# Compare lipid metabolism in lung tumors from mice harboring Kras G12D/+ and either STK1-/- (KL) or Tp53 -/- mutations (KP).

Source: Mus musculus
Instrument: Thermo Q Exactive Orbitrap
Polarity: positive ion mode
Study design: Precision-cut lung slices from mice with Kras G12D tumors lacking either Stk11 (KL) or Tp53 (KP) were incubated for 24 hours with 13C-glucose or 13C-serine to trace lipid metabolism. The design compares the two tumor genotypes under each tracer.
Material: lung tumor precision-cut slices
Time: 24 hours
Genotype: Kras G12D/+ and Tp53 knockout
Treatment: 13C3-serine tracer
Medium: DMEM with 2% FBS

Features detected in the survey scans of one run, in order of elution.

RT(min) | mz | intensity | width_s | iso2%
10.13 | 905.756 | 6.4e5 | 47 | -
10.14 | 521.456 | 3.4e6 | 7 | 6
10.14 | 900.712 | 1.6e6 | 47 | -
10.14 | 715.451 | 7.0e5 | 7 | -
10.15 | 694.501 | 5.2e6 | 6 | 9
10.16 | 761.638 | 7.0e5 | 10 | -
10.16 | 739.656 | 6.2e5 | 9 | -
10.18 | 849.693 | 3.8e6 | 49 | -
10.18 | 822.745 | 3.4e6 | 43 | -
10.18 | 973.724 | 1.2e6 | 51 | -
10.18 | 538.386 | 1.2e6 | 5 | -
10.18 | 880.774 | 9.8e5 | 39 | 25
10.18 | 645.626 | 9.6e5 | 4 | -
10.18 | 776.231 | 8.5e5 | 5 | 39
10.18 | 962.925 | 7.6e5 | 5 | 23
10.18 | 871.757 | 7.6e5 | 41 | -
10.18 | 595.471 | 7.0e5 | 5 | -
10.19 | 899.709 | 2.5e6 | 50 | -
10.19 | 884.806 | 1.3e6 | 38 | 19
10.19 | 566.441 | 1.1e6 | 5 | -
10.19 | 1356.799 | 9.3e5 | 5 | 34
10.19 | 876.791 | 7.4e5 | 41 | -
10.19 | 571.396 | 7.3e5 | 5 | -
10.19 | 915.683 | 6.5e5 | 46 | -
10.20 | 749.542 | 8.7e5 | 5 | -
10.20 | 823.748 | 7.7e5 | 38 | -
10.20 | 824.527 | 7.2e5 | 7 | -
10.20 | 886.760 | 6.9e5 | 10 | -
10.20 | 810.527 | 6.9e5 | 12 | 43
10.21 | 900.800 | 6.2e6 | 34 | 23
10.21 | 874.785 | 3.9e6 | 43 | -
10.21 | 928.832 | 2.7e6 | 37 | -
10.21 | 920.769 | 2.1e6 | 48 | -
10.21 | 571.471 | 1.7e6 | 5 | -
10.21 | 870.754 | 1.4e6 | 39 | -
10.21 | 952.832 | 1.3e6 | 37 | 25
10.21 | 848.527 | 9.2e5 | 5 | -
10.21 | 930.790 | 8.8e5 | 36 | 24
10.21 | 775.490 | 8.7e5 | 10 | -
10.21 | 944.769 | 8.1e5 | 37 | 29
